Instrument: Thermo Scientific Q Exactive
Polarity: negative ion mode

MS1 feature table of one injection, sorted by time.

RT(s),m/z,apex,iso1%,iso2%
72,100.004,3.8e5,-,-
72,88.004,2.4e5,-,-
72,114.020,2.2e5,-,-
72,94.030,2.1e5,-,-
72,234.098,2.0e5,-,-
72,178.072,1.3e5,-,-
72,191.056,6.4e4,-,-
72,180.165,6.2e4,-,-
72,146.046,1.4e5,-,-
72,136.040,1.0e5,-,-
72,97.041,7.8e4,-,-
72,127.015,5.7e4,-,-
72,151.040,1.9e5,-,-
72,74.024,1.6e5,-,-
72,117.004,7.2e4,-,-
72,142.051,7.1e4,-,-
72,190.072,7.0e4,-,-
73,87.020,1.1e5,-,-
73,99.020,8.8e4,-,-
73,276.931,1.7e5,-,-
73,134.025,8.6e4,-,-
73,206.067,5.9e4,-,-
73,72.009,3.4e5,-,-
73,113.036,8.5e4,-,-
73,141.092,6.1e4,-,-
74,157.087,2.2e5,-,-
74,111.009,1.4e5,-,-
75,143.071,2.7e5,-,-
75,82.030,1.2e5,-,-
75,112.041,1.1e5,-,-
75,151.061,1.1e5,-,-
75,182.091,1.1e5,-,-
75,110.025,8.2e4,-,-
75,141.031,7.0e4,-,-
75,169.087,1.5e5,-,-
75,127.040,1.0e5,-,-
75,300.968,9.2e4,-,-
76,208.934,4.8e5,-,-
76,150.002,1.6e5,-,-
76,232.082,9.2e4,-,-
76,159.103,6.0e4,-,-
76,210.931,1.9e5,-,-
76,113.025,1.6e5,-,-
76,112.004,1.1e5,-,-
76,124.004,8.0e4,-,-
77,122.033,3.1e5,-,-
77,110.036,9.3e4,-,-
77,102.056,1.4e5,-,-
78,112.999,1.6e5,-,-
78,137.036,1.6e5,-,-
78,116.072,3.4e5,-,-
78,111.020,2.3e5,-,-
78,126.056,9.5e4,-,-
78,88.040,8.5e4,-,-
78,180.009,7.2e4,-,-
78,180.164,6.4e4,-,-
79,221.067,6.4e4,-,-
80,236.953,1.5e5,-,-
80,158.956,6.5e4,-,-
81,160.954,6.0e4,-,-
82,250.981,8.8e4,-,-
84,180.010,6.4e4,-,-
90,181.009,2.5e5,-,-
90,195.906,1.8e5,-,-
91,94.972,1.9e5,-,-
91,206.942,9.3e4,-,-
91,340.924,7.8e4,-,-
91,138.013,5.7e4,-,-
93,232.979,1.1e5,-,-
93,336.898,1.4e5,-,-
93,192.911,5.7e4,-,-
94,272.883,1.3e5,-,-
94,204.970,9.3e4,-,-
94,254.961,8.8e4,-,-
94,232.924,7.6e4,-,-
94,91.030,6.3e4,-,-
95,80.917,8.8e4,-,-
97,196.994,2.6e5,-,-
97,173.957,8.8e4,-,-
99,258.921,1.5e5,-,-
99,194.940,9.2e4,-,-
100,91.030,8.5e4,-,-
100,174.955,6.6e4,-,-
102,118.918,1.9e5,-,-
104,154.947,2.3e5,-,-
104,78.919,7.5e4,-,-
105,117.004,6.3e4,-,-
109,79.957,6.0e4,-,-
109,162.960,1.2e5,-,-
112,433.140,1.4e5,27,-
114,100.946,4.7e5,-,-
114,148.952,1.7e5,-,-
115,489.277,4.6e5,30,-
115,117.004,6.3e4,-,-
116,266.151,8.3e4,-,-
116,420.145,5.9e4,-,-
116,535.283,3.2e5,31,8
116,293.179,1.7e5,16,-
117,309.174,1.3e5,20,-
117,172.991,1.2e5,-,-
117,557.265,6.1e4,-,-
117,119.976,2.1e5,-,-
118,353.200,6.9e4,-,-
118,250.145,4.2e5,16,-
118,386.164,5.8e4,-,-
118,117.004,5.7e4,-,-
119,183.004,1.8e5,-,-
119,315.137,1.8e5,-,-
119,327.180,1.0e5,-,-
120,308.002,6.0e4,-,-
120,353.179,5.8e4,-,-
121,82.041,8.8e4,-,-
121,283.110,2.4e5,15,-
122,182.009,2.2e5,10,-
122,91.030,1.3e5,-,-
122,325.148,8.2e4,-,-
122,339.164,8.0e4,-,-
122,213.964,1.2e5,-,-
122,323.169,5.7e4,-,-
123,307.158,1.4e5,-,-
123,341.180,7.8e4,-,-
124,236.096,7.0e4,-,-
125,298.072,2.4e5,17,-
126,264.066,1.1e5,-,-
126,188.905,9.8e4,-,-
126,117.004,6.7e4,-,-
130,195.139,6.0e4,-,-
130,117.004,5.7e4,-,-
130,255.088,1.7e5,24,-
130,239.129,2.6e5,15,-
130,497.167,1.6e5,25,-
130,249.078,1.6e5,36,-
131,207.012,7.8e4,-,-
132,241.072,3.0e5,27,-
132,269.131,1.3e5,20,-
132,273.134,1.2e5,-,-
132,134.973,8.0e4,-,-
132,255.124,7.1e4,-,-
132,234.064,6.2e4,-,-
132,313.238,1.4e5,24,-
132,343.170,1.1e5,32,-
132,365.139,1.1e5,21,-
132,367.358,9.3e4,31,-
134,199.007,7.9e4,-,-
134,82.954,2.7e5,-,-
134,271.228,2.4e5,21,-
134,188.939,1.0e5,-,-
134,291.160,9.1e4,-,-
135,137.024,4.9e5,9,5
135,93.035,1.5e5,-,-
135,160.914,1.3e5,-,-
135,84.951,1.1e5,-,-
135,157.914,8.6e4,-,-
135,325.311,1.8e5,-,-
135,282.077,1.7e5,-,-
135,154.916,8.3e4,-,-
135,298.913,6.5e4,-,-
136,144.975,1.7e5,-,-
136,158.913,1.1e5,-,-
136,339.327,9.8e4,-,-
136,180.030,8.5e4,-,-
136,159.009,1.1e5,-,-
136,182.988,8.9e4,-,-
136,207.139,6.8e4,-,-
136,94.951,5.7e4,-,-
137,171.012,3.6e5,-,-
137,357.186,7.1e4,-,-
137,337.311,5.7e4,-,-
137,85.029,3.8e5,-,-
137,379.155,1.8e5,21,-
137,405.224,1.5e5,23,-
137,132.057,1.1e5,-,-
137,243.196,7.2e4,-,-
137,95.011,5.9e4,-,-
137,241.047,5.8e4,-,-
137,297.280,2.9e5,27,-
137,80.012,9.5e4,-,-
137,117.004,8.3e4,-,-
137,113.061,7.0e4,-,-
137,139.051,5.7e4,-,-
137,450.138,5.7e4,-,-
138,349.144,1.2e5,31,-
138,345.291,7.4e4,-,-
138,373.144,7.3e4,-,-
138,270.143,1.6e5,-,-
138,186.103,1.3e5,-,-
138,122.022,9.3e4,-,-
138,241.087,8.9e4,-,-
138,207.945,7.7e4,-,-
138,417.322,6.7e4,-,-
138,343.898,6.3e4,-,-
138,163.040,5.9e4,-,-
138,449.135,1.9e5,-,-
138,175.124,1.6e5,-,-
138,405.153,1.3e5,-,-
138,119.947,1.2e5,-,-
138,377.192,1.2e5,-,-
138,199.061,6.8e4,-,-
139,567.535,3.7e5,-,-
139,365.267,1.5e5,-,-
